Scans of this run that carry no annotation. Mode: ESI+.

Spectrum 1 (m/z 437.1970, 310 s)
303.112 6
396.208 5
404.379 5
407.157 6
412.411 5
430.123 5
430.202 5
432.171 5
435.271 12
437.195 100

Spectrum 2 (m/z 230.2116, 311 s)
85.104 7
97.104 6
118.990 6
151.145 6
202.214 62
203.224 12
212.204 46
213.206 8
215.171 8
230.213 100

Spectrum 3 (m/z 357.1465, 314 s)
95.085 8
105.071 9
117.069 8
171.081 8
315.172 12
320.066 9
332.202 8
355.229 12
355.268 17
357.146 100

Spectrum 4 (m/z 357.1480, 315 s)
99.083 9
256.267 9
286.219 8
308.067 9
316.194 10
319.306 11
323.232 8
325.361 13
355.253 18
357.149 100

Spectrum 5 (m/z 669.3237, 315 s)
117.095 8
119.088 9
283.185 9
342.856 7
349.186 7
357.149 100
358.148 19
375.156 10
571.335 10
669.315 13

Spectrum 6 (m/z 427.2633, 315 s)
216.069 8
254.248 22
285.241 100
286.248 12
365.207 14
404.164 8
405.164 7
408.254 10
425.205 6
427.268 9

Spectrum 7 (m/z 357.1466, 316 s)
91.055 11
130.071 10
133.091 11
209.154 11
275.209 11
292.139 11
314.193 11
324.123 10
332.194 15
357.146 100

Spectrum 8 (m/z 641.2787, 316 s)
107.087 10
199.149 42
200.153 13
257.191 9
454.057 10
521.227 8
579.259 11
581.267 35
639.294 55
641.276 100

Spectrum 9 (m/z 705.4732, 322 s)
121.099 7
163.152 7
195.137 6
258.292 6
339.273 10
355.263 12
357.278 100
358.285 14
372.164 8
405.162 8

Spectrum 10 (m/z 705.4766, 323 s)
195.138 10
221.158 9
337.253 15
355.268 28
356.265 11
357.278 100
358.281 19
373.278 20
374.275 20
409.301 10

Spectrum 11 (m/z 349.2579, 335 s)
89.062 3
95.086 19
109.102 17
110.108 4
151.150 38
199.170 100
200.173 11
271.189 20
331.265 4
347.160 4

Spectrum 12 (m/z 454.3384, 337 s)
89.060 3
133.087 3
199.171 100
200.174 15
201.172 2
367.177 1
371.174 1
437.313 18
438.317 7
454.338 12

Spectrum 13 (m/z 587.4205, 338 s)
89.060 5
133.087 6
199.170 100
200.172 18
569.392 16
570.397 3
571.393 2
584.276 7
585.283 3
587.418 14

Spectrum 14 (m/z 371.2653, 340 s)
121.065 100
122.067 8
135.082 7
147.081 16
161.096 11
173.098 7
219.175 10
335.237 19
353.248 26
354.253 8

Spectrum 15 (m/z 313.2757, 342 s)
81.070 9
83.088 9
128.053 10
170.105 7
236.238 11
246.225 6
272.154 8
277.086 7
297.248 7
313.277 100

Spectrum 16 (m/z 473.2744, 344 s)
95.085 3
109.098 3
176.158 5
313.269 6
411.133 5
426.215 3
446.242 4
471.012 3
471.333 11
473.274 100

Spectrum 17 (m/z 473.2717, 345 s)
111.114 5
140.145 5
196.087 5
220.151 6
227.195 5
311.185 5
403.195 9
439.304 6
471.327 10
473.277 100

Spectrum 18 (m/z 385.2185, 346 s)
125.138 3
132.066 6
134.110 4
147.081 4
228.980 3
246.780 3
287.233 3
360.230 4
383.292 3
385.219 100

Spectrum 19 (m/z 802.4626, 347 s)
87.042 6
263.227 6
313.273 35
415.228 12
433.232 71
434.236 13
454.289 14
476.274 100
477.281 20
800.453 8

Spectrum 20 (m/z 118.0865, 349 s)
77.008 6
118.087 100

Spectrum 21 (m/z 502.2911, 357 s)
133.063 10
195.005 18
203.184 23
339.290 18
379.165 11
433.189 20
441.232 21
459.251 73
460.257 12
502.294 100

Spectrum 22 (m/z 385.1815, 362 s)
125.060 5
132.064 11
133.068 5
205.194 8
206.152 5
217.027 5
229.198 5
332.005 7
374.741 5
385.180 100

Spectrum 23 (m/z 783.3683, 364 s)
159.119 19
177.111 20
603.317 30
663.340 35
720.374 21
723.365 28
779.385 26
780.381 25
781.406 100
781.520 19

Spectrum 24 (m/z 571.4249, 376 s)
89.060 5
133.087 5
177.111 2
227.201 100
228.205 16
229.207 1
553.395 14
554.399 4
555.406 1
571.426 9

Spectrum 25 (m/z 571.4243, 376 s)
89.060 4
133.086 5
177.112 3
227.201 100
228.205 15
229.207 1
553.395 15
554.398 4
571.423 9

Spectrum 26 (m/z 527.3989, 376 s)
89.061 4
133.087 3
177.112 2
227.201 100
228.205 16
229.210 2
509.368 14
510.371 5
527.397 4

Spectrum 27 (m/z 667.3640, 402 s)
133.089 14
227.200 8
325.277 10
427.285 10
547.327 13
607.338 22
608.334 8
664.382 8
665.373 12
667.368 100

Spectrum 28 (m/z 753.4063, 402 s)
87.043 11
453.302 9
633.358 12
693.377 20
694.385 9
749.415 9
749.468 21
750.458 21
751.420 29
753.403 100

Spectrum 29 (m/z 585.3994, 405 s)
89.061 7
95.083 11
105.074 7
133.083 11
227.201 21
405.298 9
522.311 15
582.340 35
583.359 11
585.398 100

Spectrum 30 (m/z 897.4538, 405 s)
657.367 10
717.375 8
835.444 16
837.426 25
838.427 17
893.509 6
894.476 6
894.573 6
895.481 28
897.447 100

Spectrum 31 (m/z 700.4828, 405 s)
87.044 26
89.064 23
177.116 22
227.202 100
228.205 17
457.300 16
638.360 17
697.376 70
698.379 16
700.491 59

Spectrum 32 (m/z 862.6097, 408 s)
89.061 8
133.087 7
177.120 3
227.199 3
255.232 100
256.237 21
299.255 2
845.574 3
859.515 2
862.609 41

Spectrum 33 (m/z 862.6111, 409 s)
89.061 5
133.087 8
160.081 1
177.109 3
255.232 100
256.235 15
299.260 3
859.506 2
860.505 3
862.612 43

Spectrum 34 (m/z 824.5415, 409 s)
89.059 2
133.102 1
255.234 4
256.239 4
595.330 2
764.387 2
820.534 2
820.594 2
821.596 2
824.543 100

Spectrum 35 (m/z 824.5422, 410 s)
133.092 1
255.231 6
256.239 2
257.241 2
595.335 3
820.505 2
820.589 2
820.995 1
824.546 100

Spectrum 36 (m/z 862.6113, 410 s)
89.059 9
133.083 3
177.113 6
178.122 3
255.232 100
256.234 20
299.257 2
859.481 3
860.508 4
862.609 34

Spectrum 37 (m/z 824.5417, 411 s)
89.060 2
177.110 2
255.234 8
256.236 1
551.306 2
595.323 2
820.593 2
824.541 100

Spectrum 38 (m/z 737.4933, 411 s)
507.279 1
735.487 100
737.494 11

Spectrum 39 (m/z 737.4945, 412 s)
735.487 100
737.493 12

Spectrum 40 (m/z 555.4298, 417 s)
89.061 2
133.086 3
177.113 1
255.232 100
256.235 18
257.237 2
537.402 18
538.403 6
553.338 1
555.425 7

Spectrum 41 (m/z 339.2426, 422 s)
95.084 89
121.101 87
152.151 62
161.135 49
177.163 70
255.137 76
263.232 76
273.260 73
304.306 92
337.260 100

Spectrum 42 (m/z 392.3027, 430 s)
125.135 9
131.071 11
133.084 7
214.070 7
226.279 8
227.202 100
228.203 43
235.141 9
335.291 7
390.265 10

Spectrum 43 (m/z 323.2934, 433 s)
81.036 9
81.070 9
83.087 14
103.044 10
124.990 9
189.169 13
235.069 10
273.263 11
316.251 11
323.297 100

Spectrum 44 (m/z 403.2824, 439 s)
143.986 4
236.115 9
271.134 5
273.061 5
274.184 5
284.272 5
296.302 6
297.207 8
401.264 8
403.284 100

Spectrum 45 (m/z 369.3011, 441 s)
93.069 7
147.110 5
184.059 6
198.060 8
199.139 5
227.132 8
277.289 5
330.316 5
367.176 5
369.304 100

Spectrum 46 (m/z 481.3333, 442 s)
89.059 6
95.084 6
99.120 5
109.103 6
133.085 19
134.085 7
177.115 11
283.264 100
284.267 13
479.334 22

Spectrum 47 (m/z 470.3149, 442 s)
85.103 32
133.089 26
144.083 16
221.228 16
239.140 14
283.264 100
377.225 18
378.788 21
431.253 14
463.197 15

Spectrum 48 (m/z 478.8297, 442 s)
87.046 30
89.062 12
98.985 11
133.078 15
155.103 12
166.092 31
221.229 14
283.263 100
284.262 28
443.259 13

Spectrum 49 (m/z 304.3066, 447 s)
114.131 90
129.145 81
145.100 57
161.135 100
262.829 62
302.220 86
302.279 62
302.305 74

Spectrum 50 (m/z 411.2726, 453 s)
123.113 6
264.092 8
269.192 6
275.260 6
368.088 6
395.310 5
409.253 10
409.305 14
409.372 6
411.271 100

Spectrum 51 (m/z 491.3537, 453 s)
140.046 9
147.064 9
229.014 11
255.237 11
270.187 9
283.265 100
284.273 34
299.144 9
302.202 13
309.718 10

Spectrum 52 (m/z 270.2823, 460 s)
85.103 9
95.084 5
189.119 5
213.121 3
268.265 3
270.278 100

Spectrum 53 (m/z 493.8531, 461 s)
89.061 9
133.085 17
166.093 9
177.112 12
255.235 13
283.162 9
283.263 100
284.259 9
285.271 11
435.315 9

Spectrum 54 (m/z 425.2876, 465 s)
91.034 5
163.119 5
165.082 7
195.129 4
205.191 5
316.299 4
393.232 6
398.258 5
423.204 7
425.287 100

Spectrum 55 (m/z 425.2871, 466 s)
89.062 5
98.970 3
125.133 3
135.123 4
363.203 3
368.177 3
369.360 5
379.271 5
423.371 3
425.290 100

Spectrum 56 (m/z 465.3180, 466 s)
160.101 9
183.181 11
191.165 7
240.146 7
255.231 48
405.298 18
441.288 9
449.378 8
463.342 8
465.316 100

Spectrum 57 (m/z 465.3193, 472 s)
109.063 11
126.022 12
133.093 14
146.093 9
191.095 16
231.185 11
406.309 10
407.275 10
463.334 10
465.323 100

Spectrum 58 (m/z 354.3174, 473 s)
77.008 16
95.087 7
123.121 6
310.310 6
313.291 19
314.306 13
329.259 6
331.302 100
332.308 19
354.320 39

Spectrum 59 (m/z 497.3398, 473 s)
87.043 18
109.101 15
121.097 10
147.054 10
227.199 9
311.310 10
477.380 8
494.568 15
495.802 8
497.345 100

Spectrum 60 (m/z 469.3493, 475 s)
83.051 8
130.002 9
132.029 9
372.768 14
414.187 8
466.304 13
466.554 8
467.303 11
467.560 9
469.350 100

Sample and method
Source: Homo sapiens
Mass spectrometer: maXis
Study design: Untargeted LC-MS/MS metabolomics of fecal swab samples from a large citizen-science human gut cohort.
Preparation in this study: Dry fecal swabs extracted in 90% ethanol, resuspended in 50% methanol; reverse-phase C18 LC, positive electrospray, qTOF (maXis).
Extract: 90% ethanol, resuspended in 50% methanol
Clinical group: unhealthy (not otherwise specified)
Material: feces
Study: AmericanGut3K dataset
